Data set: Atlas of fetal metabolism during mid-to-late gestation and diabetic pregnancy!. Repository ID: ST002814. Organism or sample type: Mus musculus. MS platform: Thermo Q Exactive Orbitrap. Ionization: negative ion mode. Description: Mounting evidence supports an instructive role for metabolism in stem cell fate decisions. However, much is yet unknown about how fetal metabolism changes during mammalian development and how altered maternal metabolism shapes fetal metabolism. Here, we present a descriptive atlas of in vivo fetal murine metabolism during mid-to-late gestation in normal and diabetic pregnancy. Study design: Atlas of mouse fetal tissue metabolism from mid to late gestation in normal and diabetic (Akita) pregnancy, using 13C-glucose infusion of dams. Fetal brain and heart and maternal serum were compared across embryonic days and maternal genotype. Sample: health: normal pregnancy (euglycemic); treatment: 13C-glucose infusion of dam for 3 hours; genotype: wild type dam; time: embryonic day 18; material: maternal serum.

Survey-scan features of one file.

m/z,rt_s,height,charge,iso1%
188.9662,986,8.1e5,-,-
930.6861,986,7.8e5,1,12
579.8074,986,7.5e5,-,-
348.3861,986,7.0e5,2,53
559.8117,986,6.8e5,-,-
123.0028,986,6.4e5,-,-
100.9947,986,6.1e5,-,-
228.9688,986,6.1e5,-,-
368.3821,986,6.0e5,2,56
189.0082,986,5.4e5,-,-
188.9307,986,4.9e5,-,-
122.9612,986,4.6e5,-,-
293.9186,986,4.3e5,-,-
295.4040,986,4.1e5,-,-
632.7889,986,3.9e5,-,-
188.9378,989,8.0e7,1,2
122.9659,989,7.7e7,1,1
228.9307,989,6.8e7,1,2
100.9840,989,4.5e7,1,1
294.9024,989,3.8e7,1,3
334.8949,989,2.9e7,1,4
166.9558,989,2.7e7,1,2
400.8661,989,2.7e7,1,5
206.9486,989,2.0e7,1,2
162.9585,989,1.9e7,1,1
184.9664,989,1.9e7,1,2
140.9765,989,1.8e7,1,1
440.8585,989,8.3e6,1,4
347.8843,989,8.1e6,1,5
272.9207,989,6.7e6,1,4
367.8804,989,6.1e6,1,5
506.8297,989,5.4e6,1,7
612.7938,989,4.1e6,1,7
484.8481,989,2.0e6,1,7
546.8223,989,2.0e6,1,7
378.8844,989,1.8e6,1,5
237.9310,989,1.3e6,-,-
80.0102,989,1.1e6,-,-
100.0000,989,1.0e6,-,-
246.9413,989,9.2e5,-,-
314.8987,989,8.7e5,-,-
82.9731,989,7.2e5,-,-
343.8949,989,7.2e5,-,-
187.9538,989,6.1e5,-,-
401.3679,989,5.9e5,-,-
253.9260,989,5.7e5,-,-
165.9718,989,5.3e5,-,-
147.9612,989,3.9e5,-,-
144.9738,993,8.4e6,1,2
188.9290,993,5.6e5,-,-
122.9306,993,5.2e5,-,-
188.8706,993,4.3e5,-,-
101.0115,993,4.2e5,-,-
355.8714,996,2.0e6,1,11
408.8532,996,1.8e6,1,9
375.8674,996,1.5e6,-,-
123.0017,996,7.3e5,-,-
122.9521,996,7.0e5,-,-
189.0059,996,5.8e5,-,-
188.9115,996,5.5e5,-,-
100.9955,996,5.3e5,-,-
840.6960,996,5.1e5,-,-
100.9737,996,4.9e5,-,-
101.0106,996,4.7e5,-,-
229.0238,996,4.2e5,-,-
734.7318,996,3.9e5,-,-
100.9840,999,4.0e7,-,-
416.8402,999,8.2e6,1,5
456.8325,999,2.9e6,1,6
522.8037,999,1.9e6,1,7
628.7679,999,1.2e6,-,-
562.7959,999,9.5e5,-,-
500.8220,999,9.3e5,-,-
310.8764,1002,1.4e7,1,4
350.8686,1002,8.7e6,1,3
72.9682,1002,3.4e6,-,-
394.8582,1002,9.4e5,-,-
363.8583,1002,9.2e5,-,-
372.8764,1002,8.2e5,-,-
328.8866,1002,8.0e5,-,-
644.7416,1002,6.9e5,-,-
578.7700,1002,6.1e5,-,-
371.8453,1002,5.4e5,-,-
293.8976,1002,5.3e5,-,-
383.8547,1002,4.6e5,1,21
204.9119,1005,4.0e7,1,2
244.9047,1005,2.1e7,1,2
432.8138,1005,4.2e6,1,6
288.8946,1005,3.5e6,1,4
472.8063,1005,1.5e6,-,-
222.9225,1005,1.2e6,-,-
538.7775,1005,1.2e6,-,-
187.9329,1005,9.4e5,-,-
516.7956,1005,8.0e5,-,-
424.8272,1005,6.3e5,1,22
253.9050,1005,4.6e5,-,-
660.7156,1005,4.4e5,-,-
326.8501,1009,8.1e6,1,3
366.8424,1009,4.6e6,1,4
448.7878,1009,2.6e6,1,5
178.9325,1009,1.0e6,-,-
388.8504,1009,9.3e5,-,-
410.8322,1009,9.0e5,-,-
554.7514,1009,8.2e5,-,-
532.7695,1009,7.8e5,-,-
488.7801,1009,7.2e5,-,-
570.7254,1009,5.3e5,-,-
266.9127,1009,4.8e5,-,-
344.8605,1009,4.4e5,-,-
138.9399,1012,2.9e7,1,1
182.9299,1012,1.6e7,1,2
260.8787,1012,1.1e7,1,3
200.9405,1012,5.4e6,1,2
156.9505,1012,3.7e6,-,-
304.8684,1012,3.5e6,-,-
382.8164,1012,2.3e6,1,4
426.8058,1012,7.5e5,-,-
161.9560,1012,7.3e5,-,-
238.8966,1012,5.3e5,-,-
306.8662,1012,5.1e5,-,-
548.7437,1012,4.8e5,-,-
244.9302,1012,4.4e5,-,-
269.8791,1012,4.1e5,-,-
220.8860,1015,2.0e7,1,2
342.8239,1015,3.8e6,1,4
282.8865,1015,1.4e6,-,-
464.7614,1015,1.1e6,-,-
404.8242,1015,1.0e6,-,-
72.9682,1018,7.5e6,-,-
276.8525,1018,3.5e6,1,2
320.8421,1018,2.6e6,1,4
358.7980,1018,1.1e6,1,5
398.7901,1018,8.5e5,-,-
442.7799,1018,5.7e5,-,-
480.7355,1018,4.4e5,-,-
116.9580,1022,3.0e7,1,1
160.9479,1022,1.1e7,1,2
198.9039,1022,8.0e6,1,2
154.9139,1022,5.5e6,-,-
139.9739,1022,2.3e6,-,-
95.9841,1022,2.0e6,-,-
216.9145,1022,1.2e6,-,-
260.9046,1022,9.7e5,-,-
298.8604,1022,9.3e5,1,5
156.9120,1022,6.9e5,-,-
420.7982,1022,6.6e5,-,-
236.8600,1025,5.5e6,1,2
336.8161,1025,8.2e5,1,5
74.9663,1025,5.6e5,-,-
292.8266,1025,4.5e5,-,-
172.9245,1025,4.3e5,-,-
254.8706,1025,4.1e5,-,-
94.9791,1042,1.6e6,-,-
432.8140,1073,4.8e5,-,-
166.0528,1084,5.5e5,-,-
100.9841,1120,4.6e6,-,-
166.0528,1120,6.2e5,-,-
228.9307,1124,9.4e5,1,3
294.9025,1124,5.4e5,1,4
334.8949,1124,4.7e5,1,4
400.8663,1124,4.5e5,1,5
416.8404,1127,7.4e5,1,7
350.8688,1127,5.3e5,-,-
138.9399,1149,7.0e5,-,-
116.9580,1156,2.2e6,-,-
94.9915,1156,5.8e5,-,-
94.9915,1181,6.1e5,-,-
220.8860,1185,6.6e5,1,3
94.9791,1235,1.3e6,-,-
172.9689,1260,4.3e5,-,-
166.0528,1263,1.1e6,-,-
250.9467,1267,5.0e5,-,-
94.9792,1271,1.3e6,-,-
94.9915,1271,8.1e5,-,-
94.9792,1292,1.3e6,-,-
94.9915,1312,8.0e5,-,-
166.0528,1340,1.2e6,-,-
94.9791,1354,1.4e6,-,-
166.0528,1367,1.5e6,-,-
94.9791,1374,2.0e6,-,-
172.9565,1374,6.9e5,-,-
94.9914,1384,5.3e5,-,-
166.0528,1479,1.9e6,-,-
166.0528,1497,2.1e6,-,-
